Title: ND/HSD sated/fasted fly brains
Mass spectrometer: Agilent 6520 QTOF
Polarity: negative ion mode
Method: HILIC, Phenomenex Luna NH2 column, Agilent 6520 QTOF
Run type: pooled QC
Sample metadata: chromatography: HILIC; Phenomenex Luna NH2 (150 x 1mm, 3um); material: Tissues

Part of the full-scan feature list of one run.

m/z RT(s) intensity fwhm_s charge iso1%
143.107 511 2.9e4 10 1 9
110.976 514 2.9e3 11 - -
597.304 531 6.8e3 17 1 32
129.092 536 1.0e4 13 1 10
816.573 539 6.3e3 11 1 42
595.287 540 1.4e4 16 1 31
814.559 541 1.4e4 11 1 44
812.543 542 8.4e3 11 1 53
593.272 548 6.9e3 12 1 36
810.524 548 5.1e3 13 1 41
808.509 549 1.1e4 13 1 44
824.481 550 3.3e3 13 1 50
786.528 551 2.7e5 13 1 44
1040.038 552 2.4e4 4 1 26
569.271 553 7.3e3 15 1 32
806.493 554 8.9e3 14 1 49
784.512 555 2.5e5 13 1 45
182.012 558 1.1e4 25 - -
804.478 558 9.1e3 17 1 45
782.497 559 2.7e5 12 1 43
180.065 559 4.4e4 27 1 12
820.451 560 3.0e3 18 1 46
202.048 561 3.4e3 35 - -
760.511 562 3.4e4 14 1 40
780.482 563 3.1e5 13 1 44
802.463 563 1.0e4 17 1 46
758.496 564 5.2e4 13 1 43
818.437 565 3.2e3 19 - -
778.466 567 1.5e5 12 1 46
756.481 568 4.9e4 12 1 42
800.448 568 7.1e3 13 1 45
1040.039 569 2.4e4 4 1 23
982.995 569 7.0e3 4 1 20
705.991 569 3.9e3 14 1 12
754.465 571 1.9e4 12 1 46
734.494 571 3.4e3 13 1 34
732.480 572 5.8e3 11 1 39
247.043 574 3.2e3 37 - -
730.465 576 3.7e3 11 1 40
1040.039 577 1.6e4 4 - -
232.923 577 5.5e3 55 - -
242.176 591 5.8e3 19 - -
271.003 604 1.1e4 18 - -
124.007 605 1.3e5 22 1 4
249.022 606 3.4e3 17 - -
286.976 606 3.1e3 21 - -
118.050 624 6.4e3 25 - -
127.051 636 8.8e3 21 - -
183.017 636 3.7e3 25 - -
145.061 638 7.8e4 22 1 7
167.043 638 1.3e4 28 - -
313.112 638 8.1e3 19 1 17
128.037 640 3.1e3 21 - -
1040.040 667 1.9e4 4 1 25
194.939 668 2.8e3 34 - -
116.963 670 4.3e3 26 - -
188.938 672 7.2e3 13 - -
294.902 673 3.7e3 12 - -
204.970 676 2.8e3 13 - -
176.983 677 9.9e3 19 1 9
246.897 678 3.7e3 14 - -
352.861 678 3.2e3 12 - -
246.980 679 8.4e3 14 - -
286.972 679 3.5e3 14 - -
368.976 680 3.2e3 14 - -
410.986 683 4.9e3 11 - -
181.008 683 3.0e3 13 - -
59.015 684 1.8e4 14 1 3
154.061 684 1.7e4 10 - -
305.021 684 8.5e3 9 - -
328.983 684 6.6e3 13 - -
345.014 684 6.4e3 9 - -
386.941 684 4.2e3 8 - -
118.969 684 3.2e3 8 - -
154.104 685 1.6e4 17 1 11
222.979 685 3.4e3 21 - -
198.935 687 3.0e3 31 - -
386.983 688 4.1e3 21 - -
181.052 688 3.0e3 30 - -
305.066 689 1.1e4 29 - -
214.091 689 3.6e3 16 - -
154.986 689 3.4e3 15 - -
141.058 690 9.9e4 35 1 5
304.981 690 5.0e3 18 - -
173.000 690 4.3e3 15 - -
152.980 690 3.0e3 23 - -
345.057 691 5.8e3 22 1 11
59.047 693 2.1e4 35 - -
387.066 693 7.8e3 29 - -
280.939 693 3.2e3 24 - -
258.892 694 4.7e3 31 - -
321.014 694 3.9e3 27 - -
316.849 694 3.6e3 28 - -
362.939 694 2.9e3 24 - -
223.063 695 7.5e3 29 - -
1040.036 696 2.0e4 4 1 26
256.895 697 4.6e3 31 - -
314.853 697 2.9e3 34 - -
363.022 698 4.7e3 31 - -
550.673 699 2.9e3 23 - -
281.021 701 3.6e3 30 - -
117.012 702 1.7e4 41 1 4
548.674 702 2.8e3 23 - -
119.075 703 4.7e3 41 - -
250.878 703 3.8e3 29 - -
338.978 703 2.9e3 34 - -
248.881 704 2.9e3 31 - -
522.319 705 3.2e3 13 1 23
806.002 706 1.0e4 41 - -
723.503 709 3.8e3 19 2 71
1040.038 714 1.4e4 5 1 26
448.669 714 2.8e3 8 - -
620.576 716 6.9e3 19 - -
736.487 716 3.8e3 20 1 34
498.675 716 3.6e3 22 - -
520.303 716 3.1e3 14 1 31
794.440 717 8.7e3 21 - -
796.436 717 8.1e3 20 1 13
678.532 717 4.9e3 20 1 26
616.583 717 4.1e3 21 - -
734.488 717 2.9e3 21 1 40
94.963 718 1.2e4 29 - -
500.671 718 1.0e4 19 - -
152.925 718 8.6e3 22 - -
792.443 718 6.6e3 21 - -
622.573 718 4.3e3 18 - -
676.535 718 4.3e3 21 1 39
556.631 718 3.2e3 19 - -
790.448 718 3.2e3 21 - -
502.668 719 1.4e4 18 - -
560.624 719 1.3e4 18 - -
504.665 719 1.0e4 18 - -
558.627 719 9.6e3 20 - -
150.928 719 8.4e3 23 - -
328.799 719 7.7e3 20 - -
564.618 719 6.4e3 19 - -
210.885 719 6.1e3 18 - -
212.881 720 3.0e3 13 - -
444.712 721 1.3e4 18 - -
442.716 721 1.1e4 17 - -
208.888 721 4.3e3 21 - -
440.718 721 4.2e3 20 - -
330.796 721 3.9e3 19 - -
502.631 724 1.4e4 7 - -
442.676 724 1.1e4 9 - -
558.593 724 9.4e3 7 - -
150.886 724 9.2e3 7 - -
564.585 724 6.8e3 7 - -
620.546 724 6.5e3 7 - -
384.717 724 5.6e3 7 - -
506.625 724 4.7e3 7 - -
118.969 724 4.2e3 7 - -
330.918 724 4.0e3 7 - -
448.668 724 3.4e3 9 - -
790.429 724 2.9e3 7 - -
268.800 725 3.6e4 7 - -
270.797 725 2.3e4 7 - -
266.803 725 2.2e4 7 - -
326.759 725 1.1e4 7 - -
504.629 725 9.6e3 7 - -
446.670 725 7.9e3 9 - -
272.794 725 7.6e3 7 - -
324.762 725 5.7e3 7 - -
386.714 725 5.4e3 7 - -
957.973 725 4.9e3 35 1 24
119.036 725 4.2e3 7 - -
622.543 725 4.0e3 7 - -
616.551 725 3.8e3 7 - -
556.595 725 3.2e3 7 - -
680.502 725 3.0e3 7 - -
955.974 726 1.5e4 31 - -
328.755 726 9.3e3 7 - -
330.753 726 4.1e3 7 - -
794.439 728 6.9e3 5 - -
796.436 728 6.3e3 5 1 12
564.616 728 6.1e3 6 - -
956.977 729 3.2e3 32 - -
248.881 731 2.8e3 8 - -
316.850 732 3.4e3 8 - -
250.878 732 3.2e3 6 - -
258.891 733 3.8e3 10 - -
198.935 733 2.8e3 21 - -
256.895 734 3.8e3 14 - -
152.980 734 3.2e3 27 - -
280.940 735 3.3e3 19 - -
117.011 736 1.7e4 30 - -
119.009 736 5.7e3 30 - -
363.021 736 5.3e3 27 1 12
281.019 736 4.1e3 27 - -
222.980 736 4.0e3 25 - -
141.058 737 1.3e5 27 - -
445.020 737 3.0e3 26 - -
362.940 737 3.0e3 25 - -
387.066 738 1.2e4 25 1 12
427.056 738 5.2e3 24 - -
403.017 738 3.6e3 24 - -
550.978 739 3.1e3 25 - -
59.047 740 2.6e4 27 - -
469.065 740 5.0e3 25 1 28
468.982 740 4.2e3 24 - -
223.063 741 9.9e3 26 1 10
321.014 741 4.6e3 26 - -
806.003 742 9.7e3 30 1 22
386.983 742 6.1e3 25 - -
305.066 743 1.5e4 26 - -
411.027 743 9.7e3 23 - -
154.987 743 3.7e3 26 - -
232.968 744 5.5e3 17 - -
493.026 744 5.0e3 24 - -
173.000 744 4.9e3 25 - -
181.052 744 3.9e3 25 - -
575.023 744 2.9e3 20 - -
286.952 744 2.9e3 13 - -
142.061 745 6.7e3 26 - -
154.103 745 6.4e3 24 - -
344.977 745 3.1e3 24 - -
345.057 746 9.8e3 25 - -
304.982 748 6.2e3 25 - -
175.086 748 3.5e3 27 - -
247.025 750 1.1e4 23 - -
119.075 750 4.2e3 30 - -
263.055 751 4.2e3 25 - -
451.016 752 3.6e3 23 - -
287.016 753 4.2e3 22 - -
1040.039 754 1.0e4 4 1 28
304.938 755 5.0e3 16 - -
469.027 755 3.3e3 18 - -
128.035 758 2.6e4 11 1 8
150.017 758 4.1e3 12 - -
386.941 758 4.1e3 14 1 15
185.993 758 3.1e3 9 - -
141.017 759 1.1e5 37 1 5
59.015 759 2.3e4 46 - -
305.022 759 1.1e4 27 1 11
427.015 759 4.4e3 25 1 14
263.011 760 3.8e3 34 - -
320.971 760 2.9e3 18 - -
345.014 761 8.9e3 30 - -
410.986 761 8.9e3 31 1 14
368.975 764 6.4e3 36 - -
450.975 764 4.0e3 30 - -
434.947 764 3.4e3 35 - -
181.008 765 4.5e3 41 - -
352.861 766 2.8e3 58 - -
328.983 768 1.2e4 35 - -
246.980 769 1.3e4 46 - -
286.972 769 5.6e3 48 - -
427.004 769 3.2e3 17 - -
204.969 776 4.9e3 63 - -
176.983 778 1.6e4 89 1 8
270.940 779 4.2e3 58 - -
352.944 781 4.7e3 42 - -
310.931 781 2.8e3 24 - -
198.965 789 3.7e3 87 - -
294.902 805 4.7e3 69 - -
204.970 806 3.3e3 18 - -
188.939 807 1.0e4 77 - -
254.958 807 2.8e3 44 - -
228.931 808 3.6e3 62 - -
254.959 820 3.0e3 82 - -
135.029 823 4.2e3 23 - -
156.950 828 2.8e3 115 - -
122.967 829 3.0e3 118 - -
131.082 830 3.8e3 79 - -
195.085 838 2.8e3 45 1 16
173.104 840 8.9e3 100 - -
194.939 841 3.4e3 160 - -
979.488 845 3.6e3 15 - -
978.987 849 3.4e3 16 - -
964.972 856 4.0e3 13 2 82
204.913 864 3.3e3 141 - -
337.077 876 5.7e3 15 1 10
207.069 901 3.6e3 373 - -
119.036 926 9.2e3 7 - -
1040.038 926 8.2e3 4 1 30
145.098 929 5.2e3 53 - -
132.030 941 8.1e4 15 1 6
287.049 941 5.7e3 10 1 13
303.023 941 3.9e3 10 - -
154.012 942 1.2e4 16 - -
115.004 942 4.5e3 15 - -
169.986 943 9.6e3 17 1 9
301.067 950 3.0e3 11 - -
1040.036 951 7.7e3 4 1 32
301.064 951 3.4e3 15 1 19
146.046 953 1.1e5 13 1 7
128.035 954 1.5e4 14 1 10
540.053 954 1.3e4 13 1 20
184.001 954 1.2e4 15 1 9
168.027 954 1.2e4 13 - -
662.100 954 7.0e3 13 1 26
331.055 954 3.5e3 10 1 14
315.081 955 3.3e3 14 1 25
174.955 996 3.1e3 47 - -
138.941 997 3.5e3 138 - -
132.936 999 4.6e3 136 - -
1040.038 1001 8.9e3 4 1 27
220.887 1004 3.4e3 88 - -
192.902 1021 2.9e3 104 - -
210.916 1023 3.7e3 132 - -
274.104 1024 9.5e3 10 1 18
1040.039 1033 7.8e3 4 - -
140.011 1037 3.6e3 12 - -
156.945 1061 2.8e3 144 - -
258.038 1062 4.5e3 11 - -
239.017 1072 4.2e3 15 1 11
154.947 1076 2.6e4 165 - -
172.957 1077 3.5e4 177 - -
174.955 1078 3.8e3 138 - -
136.937 1079 7.4e3 164 - -
155.947 1079 3.0e3 146 - -
560.139 1092 3.9e3 11 1 33
366.886 1093 2.8e3 45 - -
364.889 1095 4.9e3 56 - -
310.902 1096 6.4e3 80 - -
352.858 1100 2.9e3 75 - -
292.891 1101 1.1e4 89 - -
232.924 1102 3.4e4 92 - -
306.077 1104 2.1e4 23 - -
233.924 1104 6.0e3 89 - -
370.868 1105 3.4e3 73 - -
293.891 1105 2.9e3 46 - -
307.079 1107 2.8e3 23 - -
288.909 1108 5.7e3 63 - -
234.922 1109 4.6e3 87 1 16
208.934 1116 7.5e3 41 - -
286.912 1117 1.2e4 61 - -
173.957 1117 4.4e3 160 - -
210.929 1117 3.8e3 19 - -
336.898 1121 8.4e3 42 - -
248.972 1122 1.4e4 8 - -
474.841 1122 4.8e3 20 1 36
396.865 1123 6.7e3 30 1 28
258.921 1123 4.2e3 79 - -
329.030 1124 2.6e4 8 1 12
291.083 1124 9.9e3 5 1 11
245.112 1124 5.2e3 6 - -
351.012 1124 4.0e3 9 - -
231.097 1124 3.2e3 4 - -
259.128 1124 3.2e3 5 - -
188.056 1127 1.7e4 9 1 9
261.073 1127 3.4e3 5 - -
344.005 1128 9.8e3 8 1 14
114.020 1131 9.6e3 10 - -
132.031 1131 3.3e3 11 - -
174.041 1132 4.2e5 11 1 8
130.051 1132 7.5e4 11 1 7
196.022 1132 1.1e4 8 1 10
115.005 1132 9.2e3 10 1 7
211.996 1132 4.8e3 8 1 11
371.071 1133 5.1e3 7 1 17
88.041 1134 9.1e3 11 - -
156.030 1134 8.1e3 10 - -
112.040 1134 3.3e3 10 - -
117.027 1140 1.3e4 5 1 8
115.012 1141 1.5e4 5 - -
136.945 1141 5.6e3 5 - -
174.964 1141 2.9e3 5 - -
71.022 1141 2.8e3 5 - -
265.049 1148 7.5e4 6 - -
174.047 1148 3.2e4 6 - -
154.954 1148 2.2e4 6 - -
130.057 1148 5.5e3 6 - -
264.045 1148 4.5e3 6 - -
258.927 1148 4.0e3 8 1 28
531.097 1148 3.8e3 6 - -
318.984 1148 3.0e3 5 - -
259.029 1149 1.4e4 8 - -
343.026 1149 7.7e3 6 - -
175.050 1149 7.6e3 8 1 20
421.002 1149 6.7e3 5 - -
498.979 1149 3.7e3 4 - -
230.019 1150 1.9e4 6 - -
291.091 1150 7.5e3 7 - -
606.075 1152 1.2e4 11 1 23
330.893 1154 4.7e3 13 - -
252.916 1157 2.8e4 12 - -
174.941 1157 1.5e4 8 - -
232.925 1157 1.3e4 18 - -
194.933 1157 3.5e3 10 - -
292.892 1158 9.6e3 17 1 27
1040.039 1158 9.3e3 4 1 28
118.944 1158 4.8e3 12 - -
334.865 1158 4.4e3 12 - -
253.915 1158 4.2e3 10 - -
425.082 1159 5.9e3 14 - -
274.893 1159 4.5e3 15 - -
254.913 1159 4.3e3 12 - -
310.903 1159 3.9e3 18 - -
348.904 1161 5.2e3 14 - -
291.084 1162 6.7e3 5 1 12
426.882 1162 2.9e3 13 1 21
336.899 1163 9.2e3 19 1 27
258.922 1163 5.2e3 18 - -
366.929 1163 4.9e3 8 1 30
155.948 1163 3.1e3 21 - -
130.052 1163 3.1e3 11 - -
174.042 1164 1.6e4 18 - -
288.951 1164 9.7e3 6 - -
366.926 1164 5.4e3 8 1 28
